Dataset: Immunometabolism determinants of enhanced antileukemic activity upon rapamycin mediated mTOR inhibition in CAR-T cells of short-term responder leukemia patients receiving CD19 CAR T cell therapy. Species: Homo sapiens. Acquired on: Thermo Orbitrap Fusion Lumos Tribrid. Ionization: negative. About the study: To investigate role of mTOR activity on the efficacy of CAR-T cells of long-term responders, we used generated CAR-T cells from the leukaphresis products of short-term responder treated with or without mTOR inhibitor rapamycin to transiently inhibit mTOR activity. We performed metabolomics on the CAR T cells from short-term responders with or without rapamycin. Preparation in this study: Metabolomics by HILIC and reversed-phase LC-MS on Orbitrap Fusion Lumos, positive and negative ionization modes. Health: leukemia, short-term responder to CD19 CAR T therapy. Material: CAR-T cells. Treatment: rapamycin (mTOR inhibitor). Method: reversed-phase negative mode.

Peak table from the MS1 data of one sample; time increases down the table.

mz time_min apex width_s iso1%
255.822 9.15 1.9e5 26 -
318.983 9.15 9.9e4 3 -
309.028 9.15 9.7e4 3 -
303.011 9.15 8.5e4 3 -
285.964 9.16 1.3e5 10 -
363.981 9.16 9.1e4 3 -
326.991 9.16 7.1e4 3 -
313.910 9.17 6.6e5 7 -
240.967 9.17 2.7e5 8 -
414.019 9.17 1.3e5 7 32
248.975 9.17 1.2e5 8 -
455.046 9.17 7.9e4 8 -
311.913 9.18 6.8e5 7 -
565.137 9.18 1.0e5 7 -
242.964 9.18 8.8e4 8 -
166.051 9.18 8.6e4 46 -
275.936 9.18 6.8e5 7 3
392.037 9.18 3.3e5 6 -
105.074 9.18 2.9e5 3 -
537.138 9.18 2.2e5 6 -
189.027 9.18 1.7e5 7 -
269.970 9.18 1.6e5 7 -
559.121 9.18 1.2e5 7 -
575.092 9.18 1.1e5 7 -
364.072 9.18 1.0e5 5 -
371.159 9.18 9.7e4 4 -
150.815 9.18 9.6e4 5 -
129.019 9.18 9.2e4 10 -
385.066 9.18 8.8e4 7 -
235.003 9.18 8.7e4 7 -
236.049 9.18 8.7e4 7 -
261.000 9.18 7.4e4 8 -
149.094 9.18 7.3e4 5 -
185.007 9.18 7.2e4 6 -
379.050 9.20 6.7e5 6 4
552.103 9.20 6.1e5 6 36
209.029 9.20 5.5e5 7 -
324.128 9.20 4.6e5 5 -
355.057 9.20 4.2e5 5 -
359.069 9.20 3.9e5 4 -
327.107 9.20 3.9e5 5 -
172.049 9.20 3.8e5 7 -
354.065 9.20 2.6e5 6 35
291.023 9.20 2.3e5 6 -
233.993 9.20 2.1e5 6 14
543.155 9.20 2.0e5 7 -
561.118 9.20 2.0e5 6 -
215.041 9.20 1.7e5 6 -
271.030 9.20 1.5e5 7 -
570.066 9.20 1.4e5 6 41
203.083 9.20 1.4e5 7 16
562.058 9.20 1.3e5 4 25
352.066 9.20 1.2e5 6 -
361.064 9.20 1.2e5 6 -
726.162 9.20 1.2e5 6 21
368.091 9.20 1.1e5 7 -
340.092 9.20 1.1e5 5 -
417.088 9.20 1.0e5 4 -
358.066 9.20 1.0e5 5 -
249.048 9.20 1.0e5 6 -
394.034 9.20 9.9e4 5 -
291.999 9.20 9.8e4 7 -
748.144 9.20 9.0e4 7 63
267.010 9.20 8.7e4 7 -
582.132 9.20 8.5e4 5 -
501.167 9.20 8.4e4 5 -
551.099 9.20 8.1e4 6 -
175.057 9.20 8.1e4 7 -
409.080 9.20 7.6e4 4 -
593.056 9.20 7.5e4 5 -
523.149 9.20 7.2e4 6 -
363.079 9.21 5.3e5 7 32
133.060 9.21 3.3e5 4 -
346.110 9.21 2.9e5 6 -
149.065 9.21 1.8e5 4 -
211.026 9.21 1.7e5 7 -
187.047 9.21 1.4e5 6 -
529.117 9.21 1.3e5 6 -
233.004 9.21 1.2e5 7 -
493.174 9.21 1.2e5 5 -
508.138 9.21 8.7e4 4 -
327.135 9.21 8.7e4 5 -
378.047 9.21 8.4e4 6 -
546.087 9.21 8.3e4 6 -
217.013 9.21 8.0e4 6 -
202.997 9.21 7.8e4 6 -
528.125 9.21 7.4e4 4 -
377.143 9.21 7.2e4 4 -
315.906 9.22 2.2e5 7 -
132.868 9.22 1.4e5 80 -
583.100 9.22 1.2e5 7 -
153.086 9.22 7.3e4 5 -
131.035 9.23 1.2e5 249 -
250.996 9.24 7.0e5 8 4
424.048 9.24 1.5e5 8 -
267.040 9.24 1.1e5 8 -
257.008 9.24 1.1e5 8 -
335.947 9.24 9.7e4 8 -
258.007 9.24 9.6e4 8 -
308.986 9.24 9.6e4 9 -
293.998 9.24 7.3e4 8 -
241.040 9.25 7.4e5 10 -
235.023 9.25 3.1e5 10 -
345.976 9.25 1.4e5 10 -
219.046 9.25 1.3e5 8 -
267.998 9.25 1.1e5 9 -
207.006 9.25 8.5e4 8 -
326.991 9.25 8.0e4 4 -
474.030 9.25 7.4e4 8 -
231.011 9.26 1.5e5 10 -
318.983 9.26 1.0e5 4 -
363.981 9.26 9.0e4 4 -
303.011 9.26 8.6e4 4 -
257.819 9.27 2.1e5 119 -
309.028 9.27 9.4e4 4 -
164.836 9.29 1.2e5 75 -
162.839 9.30 3.7e5 88 -
255.822 9.30 2.0e5 119 -
160.842 9.31 4.1e5 83 -
188.908 9.32 9.6e4 54 -
197.940 9.33 1.9e5 68 -
114.952 9.34 1.1e5 62 -
142.947 9.35 8.4e4 60 -
181.051 9.36 2.0e5 4 10
200.933 9.38 1.4e5 75 -
172.937 9.38 1.4e5 78 -
152.979 9.38 1.1e5 83 -
199.936 9.39 1.2e5 69 -
154.974 9.39 9.0e4 106 -
342.088 9.40 3.5e5 5 16
134.047 9.40 1.8e5 5 -
332.059 9.40 8.4e4 4 -
196.941 9.42 2.0e5 75 -
170.942 9.43 2.5e5 75 -
334.911 9.48 8.7e4 76 -
180.973 9.49 7.0e5 114 -
258.916 9.51 1.1e5 166 -
259.130 9.51 7.9e4 5 -
230.956 9.52 1.8e5 94 -
248.919 9.53 1.4e5 69 -
206.102 9.53 1.1e5 5 -
178.978 9.56 1.6e5 99 -
206.973 9.57 2.4e5 118 5
134.865 9.57 1.0e5 188 -
154.947 9.57 7.7e4 74 -
145.051 9.58 3.6e5 39 7
164.927 9.58 8.4e4 173 -
440.133 9.61 2.3e5 5 20
187.061 9.62 1.6e5 25 9
256.955 9.62 1.1e5 105 -
189.077 9.62 7.5e4 36 -
259.130 9.64 1.4e5 5 -
387.025 9.68 3.5e5 4 14
404.016 9.68 7.8e4 4 -
146.939 9.80 4.4e5 172 -
102.949 9.80 1.1e5 164 -
170.871 9.82 1.2e5 108 -
326.903 9.83 8.6e4 158 -
394.891 9.85 8.7e4 161 -
231.087 9.86 1.3e5 39 -
129.056 9.88 5.0e5 3 8
171.012 9.88 2.7e5 5 7
136.910 9.90 7.2e4 120 -
213.077 9.96 9.1e4 60 -
190.928 9.97 7.4e5 171 -
209.834 9.97 7.7e4 73 -
243.087 9.99 1.2e5 13 -
207.837 10.02 2.3e5 83 -
205.840 10.02 2.3e5 84 -
197.808 10.02 1.2e5 65 -
172.868 10.02 8.0e4 109 -
259.816 10.02 7.2e4 61 -
201.077 10.03 3.0e5 13 7
233.103 10.05 7.2e4 6 -
180.900 10.05 1.3e5 133 -
134.061 10.05 8.9e4 4 -
126.881 10.07 8.2e4 108 -
203.092 10.09 1.7e5 6 -
181.048 10.11 7.5e4 10 -
159.066 10.13 6.0e5 16 8
215.868 10.16 2.9e5 113 -
125.873 10.17 9.3e4 111 -
121.030 10.20 1.7e5 26 15
129.056 10.21 4.1e5 7 8
243.081 10.21 1.2e5 4 -
165.019 10.25 5.2e5 24 -
225.008 10.31 9.4e4 5 -
274.128 10.32 1.1e5 4 -
352.854 10.35 1.5e5 127 -
203.092 10.35 1.2e5 7 -
123.946 10.35 8.0e4 151 -
287.114 10.36 7.3e4 106 -
236.929 10.37 1.4e5 165 -
303.914 10.37 9.2e4 149 -
217.866 10.40 1.9e5 112 -
257.914 10.40 1.2e5 144 -
192.067 10.40 1.1e5 4 -
219.845 10.41 1.5e5 174 -
420.841 10.42 8.6e4 121 -
207.931 10.43 6.9e5 154 -
